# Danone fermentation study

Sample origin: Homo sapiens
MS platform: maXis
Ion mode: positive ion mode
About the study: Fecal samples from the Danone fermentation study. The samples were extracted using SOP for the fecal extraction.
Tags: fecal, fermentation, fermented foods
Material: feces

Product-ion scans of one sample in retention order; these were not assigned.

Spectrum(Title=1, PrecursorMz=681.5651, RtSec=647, MZ=[337.1035,338.1076,365.0714,365.1356,366.1388,367.1424,439.2064,495.2546,663.4645,664.4474,678.4103,679.4221,679.4598,681.5627], y=[69,11,3,100,27,6,4,5,3,3,7,3,5,50])

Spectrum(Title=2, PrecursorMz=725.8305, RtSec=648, MZ=[87.0441,99.0791,117.0909,186.1249,685.4359,686.4261,706.1513,706.4818,706.8245,723.1631,723.4973,723.8366,724.1778,725.8292], y=[5,4,4,3,14,4,4,5,3,5,7,7,10,100])

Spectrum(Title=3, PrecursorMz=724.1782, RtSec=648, MZ=[87.0436,117.0922,175.1319,283.2665,447.2992,496.3260,505.3300,563.3751,621.4185,679.4633,685.4303,686.4404,721.5009,724.1725], y=[89,67,35,38,38,36,48,33,39,41,100,64,32,80])

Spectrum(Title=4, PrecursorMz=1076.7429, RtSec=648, MZ=[87.0441,175.1323,679.4465,853.5862,1027.7206,1052.7510,1053.2228,1053.7205,1073.2366,1073.7604,1074.2562,1074.6923,1074.7638,1076.7404], y=[7,2,2,4,3,3,3,3,13,10,12,2,20,100])

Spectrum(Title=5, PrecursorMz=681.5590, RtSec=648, MZ=[264.2638,337.1048,338.1087,339.1126,365.1357,366.1400,367.1398,439.2028,663.4523,678.4140,679.5778,681.5610], y=[2,38,9,5,100,15,5,3,6,7,2,34])

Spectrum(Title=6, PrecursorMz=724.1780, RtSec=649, MZ=[87.0429,99.0805,117.0904,186.1248,305.8722,325.2183,438.2864,447.2953,496.3315,621.4125,685.4333,686.4442,721.5121,724.1728], y=[46,29,59,33,33,30,43,37,35,51,100,40,37,95])

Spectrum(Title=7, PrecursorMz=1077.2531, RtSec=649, MZ=[87.0427,117.0918,203.1232,737.5063,853.5849,1027.7001,1053.2192,1073.2662,1073.7461,1074.2566,1074.7756,1075.2754,1075.7285,1077.2493], y=[3,4,2,3,3,3,3,6,8,17,9,9,40,100])

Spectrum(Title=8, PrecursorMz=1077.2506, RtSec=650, MZ=[87.0434,359.2171,505.3251,737.4931,912.6201,969.6691,1027.7166,1073.2463,1073.7433,1074.2697,1074.7665,1075.2788,1075.7271,1077.2478], y=[3,3,3,2,2,3,2,5,5,6,13,7,26,100])

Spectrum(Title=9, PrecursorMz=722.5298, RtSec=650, MZ=[87.0428,175.1314,215.1470,283.2652,389.2500,409.2682,467.3107,496.3318,505.3336,563.3769,621.4204,679.4582,685.4343,720.5008], y=[42,56,56,52,40,45,39,56,42,45,49,38,100,39])

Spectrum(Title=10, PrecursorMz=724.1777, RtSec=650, MZ=[87.0424,99.0804,117.0901,186.1244,233.1740,325.2216,447.2945,467.3061,496.3295,505.3380,563.3706,685.4283,686.4389,724.1807], y=[35,29,44,19,24,22,22,23,19,29,22,61,19,100])

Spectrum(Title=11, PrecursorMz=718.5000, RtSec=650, MZ=[99.0796,101.0960,117.0899,233.1754,283.2609,409.2658,438.2856,447.2925,525.3483,545.3785,563.3837,621.4138,679.4605,715.8020], y=[46,46,100,56,50,48,47,56,47,49,48,51,49,48])

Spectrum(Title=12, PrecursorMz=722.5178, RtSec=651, MZ=[87.0434,117.0901,273.1895,305.8723,371.2401,409.2711,438.2881,447.2910,496.3293,505.3329,563.3763,621.4145,679.4598,685.4304], y=[57,90,52,65,53,48,60,71,49,79,59,71,65,100])

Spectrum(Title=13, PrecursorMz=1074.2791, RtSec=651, MZ=[157.1214,186.1240,389.2551,447.3039,621.4158,622.4217,679.4577,795.5477,853.5929,911.6190,937.1918,970.6567,1027.7118,1071.2263], y=[57,100,49,47,40,36,40,60,73,60,37,38,39,40])

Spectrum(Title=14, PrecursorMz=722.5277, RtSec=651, MZ=[87.0439,117.0906,175.1332,306.2079,313.1979,325.2216,389.2509,438.2889,447.2930,496.3329,496.8301,505.3358,563.3745,685.4306], y=[73,98,68,58,75,61,73,72,81,67,62,100,86,71])

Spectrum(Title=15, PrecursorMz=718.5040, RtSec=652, MZ=[99.0801,117.0905,175.1354,215.1472,247.8340,267.1761,273.1867,305.8705,380.2472,438.2874,447.2940,467.3119,679.4583,715.4785], y=[100,88,99,54,89,86,48,53,56,66,60,62,61,58])

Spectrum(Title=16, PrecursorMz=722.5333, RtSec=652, MZ=[81.0306,99.0802,117.0916,305.8727,383.2605,389.2538,409.2641,438.2859,447.2966,496.3272,525.3524,621.4193,679.4616,685.4266], y=[67,68,100,84,74,85,79,83,77,78,76,83,71,89])

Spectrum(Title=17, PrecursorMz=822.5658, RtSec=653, MZ=[87.0414,365.1328,409.2655,467.3096,615.5770,641.9323,803.2175,818.6276,819.0823,819.9037,820.2330,820.5676,820.9102,822.5665], y=[8,7,8,8,9,7,18,8,8,10,17,21,20,100])

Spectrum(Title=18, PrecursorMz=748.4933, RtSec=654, MZ=[309.2794,725.4921,725.8280,726.1069,726.1700,726.5015,726.8328,727.1819,744.5067,744.8337,745.1699,745.5152,745.5718,745.8524], y=[15,99,100,10,75,34,13,8,41,32,38,27,8,10])

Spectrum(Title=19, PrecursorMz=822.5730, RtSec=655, MZ=[267.1828,438.2901,685.4290,725.8332,802.8928,803.2310,819.2477,819.5919,819.9136,820.2504,820.5749,820.9165,821.0460,822.5688], y=[6,9,6,8,5,12,7,9,9,12,29,26,8,100])

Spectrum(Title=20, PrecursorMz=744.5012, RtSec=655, MZ=[87.0430,365.1392,371.2082,438.5299,725.4996,725.7676,725.8350,726.0652,726.1663,726.4995,741.4902,742.5187,742.8522,744.4981], y=[22,11,8,8,94,13,100,8,64,16,15,15,13,91])

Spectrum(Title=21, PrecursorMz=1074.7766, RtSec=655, MZ=[233.1788,447.2950,563.3815,621.4183,679.4766,737.5048,795.5394,796.5484,853.5870,911.6235,969.6826,1027.7295,1028.7371,1074.7795], y=[12,15,19,21,22,24,16,20,16,18,13,13,11,100])

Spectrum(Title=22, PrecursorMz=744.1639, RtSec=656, MZ=[87.0419,309.2829,379.2383,676.5958,725.1489,725.4979,725.8326,726.1708,726.5044,740.8564,741.5353,741.6079,742.5151,744.1715], y=[15,8,7,9,8,73,94,34,19,9,9,10,22,100])

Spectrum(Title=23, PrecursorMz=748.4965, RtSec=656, MZ=[309.2769,615.5842,616.5828,725.5018,725.8342,726.1710,726.5003,726.8424,744.5087,744.8273,744.9493,745.1744,745.5135,745.8438], y=[6,7,6,87,100,44,27,27,47,25,5,28,14,8])

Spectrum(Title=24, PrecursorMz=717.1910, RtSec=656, MZ=[117.0906,175.1347,186.1251,267.1803,305.8751,371.2463,389.2559,409.2669,409.7722,438.2913,447.2944,505.3307,525.3480,679.4633], y=[100,71,65,80,56,42,58,55,69,78,73,43,42,45])

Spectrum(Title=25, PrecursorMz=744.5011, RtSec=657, MZ=[87.0446,101.0950,145.0886,226.9502,309.2825,725.4987,725.8306,726.0397,726.1711,726.4951,741.5374,742.5257,742.8478,744.5007], y=[10,5,5,7,12,62,55,6,26,17,5,14,22,100])

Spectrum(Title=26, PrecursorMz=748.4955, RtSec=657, MZ=[615.5697,725.4985,725.8335,726.1661,726.4977,726.8373,727.1708,744.5008,744.8422,745.1702,745.5065,745.8234,746.6536,748.5013], y=[9,80,100,93,38,15,11,39,61,38,36,10,8,7])

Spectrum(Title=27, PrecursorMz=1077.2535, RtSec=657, MZ=[447.2928,679.4589,737.5007,738.5056,795.5462,853.5838,854.5946,911.6420,1027.7052,1074.2745,1074.7715,1075.2754,1075.7236,1077.2524], y=[2,2,2,1,2,2,1,1,1,16,16,9,6,100])

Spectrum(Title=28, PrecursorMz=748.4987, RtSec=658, MZ=[81.0297,725.4971,725.8325,726.1686,726.5087,726.8338,744.1555,744.5075,744.8347,745.1792,745.5007,745.5793,745.8329,748.5031], y=[8,96,100,70,30,17,9,33,98,44,22,11,12,19])

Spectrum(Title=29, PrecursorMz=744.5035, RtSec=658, MZ=[81.0309,87.0424,117.0907,295.8605,725.4971,725.8351,726.1645,726.4871,733.9905,735.4907,741.2073,742.5049,742.8450,744.5001], y=[8,14,9,11,99,100,57,7,8,8,10,23,30,89])

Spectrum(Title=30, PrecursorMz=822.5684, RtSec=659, MZ=[87.0403,99.0821,117.0926,216.9314,325.2245,438.2819,670.4601,679.4513,796.5499,820.2271,820.5710,820.9187,821.0656,822.5720], y=[4,5,6,5,6,8,5,4,5,7,18,26,6,100])
